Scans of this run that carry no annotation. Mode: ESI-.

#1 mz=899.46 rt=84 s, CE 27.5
intense (> 50 %) | 818.24, 839.33, 860.27
moderate (15–50 %) | 737.23, 758.29, 779.17, 869.20
faint (≤ 15 %) | 698.31, 758.96, 788.19, 819.57, 826.93, 839.95, 869.88

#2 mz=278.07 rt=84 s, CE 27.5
intense (> 50 %) | 188.03
moderate (15–50 %) | 230.10
faint (≤ 15 %) | 101.07, 116.09, 158.04, 160.94, 218.11, 259.94

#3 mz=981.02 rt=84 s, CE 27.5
intense (> 50 %) | 818.40, 899.19, 899.80, 920.60, 941.41, 950.43
moderate (15–50 %) | 779.27, 839.49, 860.57, 869.39
faint (≤ 15 %) | 485.16, 647.30, 728.45, 779.90, 788.35, 827.10

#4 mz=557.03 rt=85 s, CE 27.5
intense (> 50 %) | 277.99
faint (≤ 15 %) | 188.00, 230.09

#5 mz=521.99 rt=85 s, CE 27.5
intense (> 50 %) | 278.01
faint (≤ 15 %) | 188.13

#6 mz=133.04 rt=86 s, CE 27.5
intense (> 50 %) | 133.00

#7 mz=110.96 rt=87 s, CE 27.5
intense (> 50 %) | 111.02

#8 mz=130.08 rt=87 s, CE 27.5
intense (> 50 %) | 130.18
faint (≤ 15 %) | 82.98, 85.03, 86.10, 87.97, 101.13, 102.12, 113.12

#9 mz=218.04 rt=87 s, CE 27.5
intense (> 50 %) | 87.94
faint (≤ 15 %) | 146.00

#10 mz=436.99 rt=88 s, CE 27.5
intense (> 50 %) | 218.16

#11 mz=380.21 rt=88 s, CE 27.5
intense (> 50 %) | 362.08
moderate (15–50 %) | 363.15
faint (≤ 15 %) | 219.08, 234.06, 251.09

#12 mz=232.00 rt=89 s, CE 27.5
intense (> 50 %) | 152.00
faint (≤ 15 %) | 80.95, 151.06, 153.06

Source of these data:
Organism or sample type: Rattus norvegicus
Instrument: Thermo Q Exactive Orbitrap
Study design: Study of cerebral metabolite pools in rat brain after acute cocaine injection and after withdrawal following repeated cocaine, compared with controls.
Sample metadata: method: negative mode, reversed phase C18-PFP; material: brain tissue; chromatography: Reversed phase; ACE Excel 2 C18-PFP (100 x 2.1mm, 2um)
Dataset: Cocaine administration and withdrawal
Repository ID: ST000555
